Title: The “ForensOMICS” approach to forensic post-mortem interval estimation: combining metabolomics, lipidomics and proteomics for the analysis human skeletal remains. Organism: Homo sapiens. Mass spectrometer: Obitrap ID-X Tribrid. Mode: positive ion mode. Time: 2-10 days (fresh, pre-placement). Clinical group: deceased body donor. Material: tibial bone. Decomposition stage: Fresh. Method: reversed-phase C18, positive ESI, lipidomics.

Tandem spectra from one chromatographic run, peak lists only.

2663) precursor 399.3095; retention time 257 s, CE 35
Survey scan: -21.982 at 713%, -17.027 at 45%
strong (>30%): 399.309
medium (5-30%): 83.866 163.017 212.805 344.974

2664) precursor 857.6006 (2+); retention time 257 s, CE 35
strong (>30%): 173.458 441.299
medium (5-30%): 1511.165
weak (<5%): 141.814 142.270 142.567 144.200 148.295 154.533 174.321 179.494 203.514 212.274 272.883 324.253 334.762 344.641 684.199 1357.067

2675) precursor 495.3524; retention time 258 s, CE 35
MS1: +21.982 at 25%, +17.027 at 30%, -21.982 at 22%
strong (>30%): 89.060 114.062 174.185 278.233 330.827 377.781 429.338 440.179 477.341 495.353

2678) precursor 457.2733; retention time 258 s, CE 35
strong (>30%): 67.083 103.995 107.988 111.994 125.979 176.124 197.891 337.346 363.853

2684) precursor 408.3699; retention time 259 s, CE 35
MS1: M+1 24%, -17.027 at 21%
strong (>30%): 67.940 80.948 85.101 89.060 107.965 150.968 167.044 168.149 182.957 195.123 212.145 242.220 262.092 321.175

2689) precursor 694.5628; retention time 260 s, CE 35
strong (>30%): 89.060 101.069 128.089 315.828 325.920 563.206

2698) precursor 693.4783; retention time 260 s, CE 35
strong (>30%): 693.476
medium (5-30%): 366.729 461.981 503.303

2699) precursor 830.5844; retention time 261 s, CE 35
strong (>30%): 90.923 98.868 99.862 135.122 204.059 339.230 496.090 514.794 620.221 727.040

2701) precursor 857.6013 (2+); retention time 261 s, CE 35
strong (>30%): 441.299
medium (5-30%): 173.457 173.466
weak (<5%): 224.163 227.078 267.338 271.551 375.317 404.112 563.734 601.865 677.060

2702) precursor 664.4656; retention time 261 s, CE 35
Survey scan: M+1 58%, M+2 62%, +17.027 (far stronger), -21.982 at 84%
strong (>30%): 89.060 496.270 664.468
medium (5-30%): 81.965 83.010 87.044 116.904 121.065 133.086 165.094 174.784 206.897 219.840 227.201 233.190 277.217 383.143 482.269 602.763 608.395 643.359 647.437

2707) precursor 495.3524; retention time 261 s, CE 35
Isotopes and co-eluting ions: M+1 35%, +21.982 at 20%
strong (>30%): 73.932 78.096 139.039 145.136 171.825 181.050 183.048 233.015 287.150 415.124 429.337 453.202 477.341 495.352

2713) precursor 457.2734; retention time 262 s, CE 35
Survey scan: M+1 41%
strong (>30%): 178.102 314.810

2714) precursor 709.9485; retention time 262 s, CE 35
strong (>30%): 88.863 89.060 113.064 133.087 177.851 200.972 299.145 453.389 496.272 508.939 537.189 664.462

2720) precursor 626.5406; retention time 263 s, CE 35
strong (>30%): 89.060 91.956 99.887 133.086 141.879 160.134 283.264 471.811

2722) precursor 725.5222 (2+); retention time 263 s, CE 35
strong (>30%): 133.086 173.455 173.464
medium (5-30%): 126.100 134.089 137.251 144.444 164.097 177.112 186.628 191.871 221.139 223.973 229.938 292.698 376.495 467.277 534.746 926.719 1170.856

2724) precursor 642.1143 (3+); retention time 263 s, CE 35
strong (>30%): 173.462
medium (5-30%): 152.512 161.606 164.202 165.978 167.644 169.793 174.058 177.113 191.616 199.125 214.520 221.139 260.505 265.928 279.941 287.627 308.630 332.081 366.584 441.789 485.033 507.404 625.450 768.275 769.763 1429.811 1924.074

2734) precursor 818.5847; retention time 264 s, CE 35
strong (>30%): 88.059 89.060 93.915 100.128 128.950 130.871 133.086 169.951 184.073 272.825 311.108 374.389 415.925

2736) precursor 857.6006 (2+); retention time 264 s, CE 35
strong (>30%): 173.461 441.299
weak (<5%): 143.831 156.761 157.446 159.761 194.561 210.378 217.980 238.036 315.162 393.410 393.440 549.848 805.975 1102.427 1651.529

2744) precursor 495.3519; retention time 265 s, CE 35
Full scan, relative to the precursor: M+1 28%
strong (>30%): 70.079 89.060 97.013 181.050 247.815 359.865 398.198 429.336 477.342 495.351

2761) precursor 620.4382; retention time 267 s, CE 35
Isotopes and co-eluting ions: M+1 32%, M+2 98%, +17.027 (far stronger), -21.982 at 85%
strong (>30%): 89.060 603.411 620.442
medium (5-30%): 105.044 117.955 133.086 177.112 231.149 233.189 237.102 270.924 277.217 286.920 426.935 445.979 468.536 512.276

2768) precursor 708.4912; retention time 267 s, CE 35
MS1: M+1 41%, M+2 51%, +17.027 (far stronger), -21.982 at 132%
strong (>30%): 439.208 495.271 551.334 607.398 663.461 708.498
medium (5-30%): 89.060 133.087 139.832 145.022 227.202 253.902 277.218 339.335 358.010 369.355 383.145 443.683 594.373 659.549 691.469

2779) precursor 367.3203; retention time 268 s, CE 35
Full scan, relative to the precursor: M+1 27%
strong (>30%): 117.091 367.319
medium (5-30%): 142.166 287.053

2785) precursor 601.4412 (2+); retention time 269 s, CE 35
strong (>30%): 133.086 147.363 173.461
medium (5-30%): 110.204 122.353 130.516 133.535 134.089 147.343 147.354 147.373 147.382 147.392 150.056 177.113 186.032 198.720 208.082 251.447 265.260 585.452 603.459 676.535 796.354

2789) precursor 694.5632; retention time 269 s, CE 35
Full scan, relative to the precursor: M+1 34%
strong (>30%): 89.060 223.207 531.405 642.475 677.618

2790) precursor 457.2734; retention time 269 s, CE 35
strong (>30%): 80.086 82.069 117.057 345.328 389.307 417.171 443.016 457.280

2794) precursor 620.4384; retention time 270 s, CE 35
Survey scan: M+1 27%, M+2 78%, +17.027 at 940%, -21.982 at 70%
strong (>30%): 620.443
medium (5-30%): 89.060 121.065 133.086 158.139 167.836 174.809 249.133 259.205 277.216 482.042 531.637 603.411

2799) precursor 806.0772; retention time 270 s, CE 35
strong (>30%): 89.060 119.942 125.057 133.086 173.134 278.856 304.841 451.059 507.369 605.100 798.538
medium (5-30%): 87.044 112.899

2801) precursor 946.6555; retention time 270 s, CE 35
strong (>30%): 108.927 133.086 212.805 267.840 290.121 447.078 485.165 596.510 811.563 842.831

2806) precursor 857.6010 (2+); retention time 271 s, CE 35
strong (>30%): 173.458 441.298
medium (5-30%): 149.309 173.468 309.892 407.399 515.246 526.692 568.353 823.354 1415.776
weak (<5%): 147.626 151.180 151.973 152.239 200.918

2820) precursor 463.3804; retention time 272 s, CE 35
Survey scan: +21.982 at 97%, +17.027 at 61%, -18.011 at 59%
strong (>30%): 89.060 133.086 135.016 376.290 394.300 422.297
medium (5-30%): 121.873 122.892 147.942 350.851

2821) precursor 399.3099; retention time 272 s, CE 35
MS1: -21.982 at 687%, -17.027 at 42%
strong (>30%): 399.309
medium (5-30%): 71.085 157.024 197.133 232.208 319.059 365.392

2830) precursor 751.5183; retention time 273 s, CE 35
strong (>30%): 751.519
medium (5-30%): 157.089 184.073 216.145 266.776 274.029 528.089
weak (<5%): 102.942 116.049 138.108

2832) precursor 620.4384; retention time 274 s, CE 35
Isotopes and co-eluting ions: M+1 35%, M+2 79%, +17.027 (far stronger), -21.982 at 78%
strong (>30%): 603.410 620.443
medium (5-30%): 82.081 89.060 103.859 119.982 133.086 146.012 194.893 227.201 277.216 282.905 312.710 446.446

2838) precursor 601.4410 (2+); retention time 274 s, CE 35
strong (>30%): 133.086 173.461 177.112
medium (5-30%): 110.007 115.167 119.989 121.838 126.805 128.194 130.538 134.089 152.960 161.664 169.852 181.511 309.190 314.319 319.932 524.577 556.718 573.590

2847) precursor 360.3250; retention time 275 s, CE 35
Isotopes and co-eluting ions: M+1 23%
strong (>30%): 360.325
medium (5-30%): 101.059 119.946 133.005 139.039 150.917 244.992 307.770 352.054

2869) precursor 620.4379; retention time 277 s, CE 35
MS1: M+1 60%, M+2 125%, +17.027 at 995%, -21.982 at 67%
strong (>30%): 620.442
medium (5-30%): 88.910 89.060 95.009 121.065 133.086 145.945 177.112 182.015 203.156 231.831 233.190 277.216 350.098 553.851 603.410

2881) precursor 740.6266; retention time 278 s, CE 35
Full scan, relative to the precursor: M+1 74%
strong (>30%): 85.101 86.951 89.060 95.003 117.091 127.118 138.905 138.974 163.107 254.271 299.295
medium (5-30%): 87.100

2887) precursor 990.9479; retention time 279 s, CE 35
strong (>30%): 102.950 144.053 195.175 219.203 257.890 276.758 446.680 503.052 596.579 682.531 731.434

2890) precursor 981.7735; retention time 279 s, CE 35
strong (>30%): 99.111 105.956 107.020 114.928 173.197 197.953 221.824 326.138 337.280 555.131 595.809 979.724

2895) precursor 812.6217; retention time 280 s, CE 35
strong (>30%): 103.924 161.969 164.007 168.901 170.854 356.193 443.123

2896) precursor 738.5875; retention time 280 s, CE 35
strong (>30%): 88.026 89.060 89.969 91.060 93.930 103.031 117.025 128.942 147.032 151.004 162.831 180.804 221.127 271.105 344.081 368.785 389.802 467.265 571.402 625.745 669.913

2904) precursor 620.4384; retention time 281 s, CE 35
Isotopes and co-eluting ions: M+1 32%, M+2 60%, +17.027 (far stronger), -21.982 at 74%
strong (>30%): 89.060 133.086 277.216 603.410 620.442
medium (5-30%): 147.080 155.173 156.918 177.112 323.320 331.076 483.340

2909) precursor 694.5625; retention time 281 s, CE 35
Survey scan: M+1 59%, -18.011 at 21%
strong (>30%): 89.060 102.900 161.879 169.927 187.982 354.016 384.984 441.335 538.474 554.716

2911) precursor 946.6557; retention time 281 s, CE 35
strong (>30%): 104.129 114.986 138.047 154.963 160.867 184.783 191.875 839.819

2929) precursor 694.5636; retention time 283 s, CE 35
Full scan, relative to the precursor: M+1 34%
strong (>30%): 89.060 103.860 137.096 207.939 221.139 275.179 421.250 597.779

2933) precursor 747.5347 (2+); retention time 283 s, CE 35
strong (>30%): 133.086 173.455 173.464
medium (5-30%): 134.089 137.148 143.607 161.992 170.879 190.172 191.908 192.917 198.292 199.378 201.211 213.328 218.487 222.240 258.912 275.465 310.809 345.284 382.659 405.440 421.059 437.257 457.641 624.746 831.110

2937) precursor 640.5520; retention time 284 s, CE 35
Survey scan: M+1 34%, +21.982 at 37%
strong (>30%): 81.070 85.101 89.060 95.085 133.086 205.252 248.181 265.254 274.062 277.217 295.227 351.077 388.294 623.515

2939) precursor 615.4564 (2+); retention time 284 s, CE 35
strong (>30%): 617.475
medium (5-30%): 173.459 335.219
weak (<5%): 195.100

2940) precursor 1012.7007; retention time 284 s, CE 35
strong (>30%): 106.041 108.070 118.106 120.149 140.079 161.175 350.185 436.507 552.774 616.317 619.451 619.763 811.177 822.344

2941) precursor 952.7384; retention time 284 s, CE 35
strong (>30%): 98.020 119.998 133.086 148.944 160.858 180.842 194.101 288.895 306.239 346.071 353.331 516.429 544.066 879.276

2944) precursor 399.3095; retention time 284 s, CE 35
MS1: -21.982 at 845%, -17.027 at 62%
strong (>30%): 399.309
weak (<5%): 138.080 178.938 264.320 309.779
